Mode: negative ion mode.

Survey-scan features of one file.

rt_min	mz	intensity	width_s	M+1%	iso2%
0.29	117.020	3.9e5	5	-	-
0.47	89.025	4.3e5	9	-	-
0.47	117.020	4.1e5	11	-	-
0.50	128.036	1.6e5	33	-	-
0.68	89.025	4.5e5	8	-	-
0.78	117.020	4.1e5	12	-	-
0.83	121.030	1.9e5	39	-	-
0.99	128.036	1.4e5	8	-	-
1.12	135.030	4.6e5	9	-	-
1.12	121.030	1.8e5	6	-	-
1.17	117.020	4.0e5	17	-	-
1.25	117.020	3.9e5	5	-	-
1.35	135.030	4.6e5	6	-	-
1.40	907.538	4.8e4	8	-	-
1.43	883.542	3.8e5	11	45	-
1.43	747.523	2.2e5	11	-	-
1.43	810.536	1.7e5	11	56	-
1.43	812.551	1.2e5	12	53	-
1.43	775.557	1.1e5	9	-	-
1.43	819.525	8.7e4	9	51	-
1.43	865.511	8.6e4	9	51	-
1.43	867.525	5.7e4	9	61	-
1.43	821.538	4.4e4	8	-	-
1.43	909.556	3.9e4	12	67	-
1.45	393.770	6.1e4	7	39	-
1.45	332.175	4.6e4	8	39	-
1.46	748.535	2.4e5	21	37	-
1.46	786.537	2.0e5	12	42	-
1.46	834.534	1.8e5	11	58	-
1.46	760.521	1.7e5	15	46	-
1.46	861.558	1.5e5	11	51	-
1.46	836.553	1.5e5	11	49	-
1.46	838.569	1.4e5	11	43	-
1.46	863.573	1.1e5	15	45	-
1.46	776.566	9.6e4	15	47	-
1.46	911.572	7.5e4	11	55	-
1.46	98.398	7.2e4	9	-	-
1.46	913.587	6.9e4	11	-	-
1.46	857.527	6.9e4	15	52	-
1.46	773.541	5.6e4	9	-	-
1.46	859.542	4.7e4	12	-	-
1.46	833.523	4.0e4	9	-	-
1.47	534.303	4.6e4	9	-	-
1.48	750.552	4.4e5	38	47	18
1.48	764.531	3.4e5	23	45	-
1.48	722.518	2.6e5	33	46	17
1.48	339.201	2.3e5	20	-	-
1.48	742.544	2.1e5	39	-	-
1.48	484.306	1.4e5	9	32	-
1.48	312.291	9.9e4	9	25	-
1.48	626.275	9.8e4	12	33	-
1.48	774.550	8.7e4	20	-	-
1.48	716.529	8.0e4	46	-	-
1.48	738.514	7.6e4	18	43	-
1.48	421.228	6.4e4	14	28	-
1.48	313.079	5.9e4	20	30	-
1.48	434.310	5.8e4	11	31	-
1.48	746.517	5.6e4	23	-	-
1.48	282.281	5.4e4	17	17	-
1.48	284.260	4.7e4	9	8	-
1.48	94.068	3.6e4	6	-	-
1.51	892.578	1.4e5	21	-	-
1.51	856.616	1.2e5	38	56	22
1.51	828.581	1.1e5	32	52	-
1.51	854.600	1.1e5	30	50	-
1.51	894.593	1.1e5	29	59	-
1.51	890.560	6.7e4	23	74	-
1.51	699.502	6.5e4	27	-	-
1.51	898.624	5.4e4	21	43	-
1.51	916.575	5.3e4	21	49	-
1.51	840.548	5.2e4	21	-	-
1.51	832.613	5.1e4	32	51	-
1.51	714.513	4.9e4	35	-	-
1.51	816.545	4.3e4	21	59	-
1.51	253.218	4.1e4	33	-	-
1.51	918.591	4.0e4	23	49	-
1.51	279.164	3.9e4	12	-	-
1.51	762.518	3.7e4	20	-	-
1.51	852.585	3.7e4	23	-	-
1.52	311.169	4.1e5	30	18	5
1.52	297.154	1.5e5	33	18	-
1.52	340.204	5.1e4	16	-	-
1.52	309.174	4.5e4	21	-	-
1.53	868.579	4.4e5	33	58	-
1.53	848.610	4.3e5	47	45	12
1.53	818.561	4.0e5	38	49	-
1.53	842.564	3.3e5	33	49	-
1.53	281.249	2.7e5	21	-	-
1.53	844.579	2.4e5	35	-	-
1.53	265.148	1.6e5	30	12	-
1.53	744.559	1.5e5	58	51	-
1.53	806.598	1.2e5	39	-	-
1.53	866.563	1.1e5	30	61	-
1.53	743.547	1.1e5	36	-	-
1.53	896.609	1.0e5	33	-	-
1.53	778.569	9.1e4	35	42	-
1.53	298.944	7.8e4	9	-	-
1.53	806.562	7.6e4	35	50	-
1.53	874.624	6.4e4	39	62	-
1.53	91.178	5.9e4	23	-	-
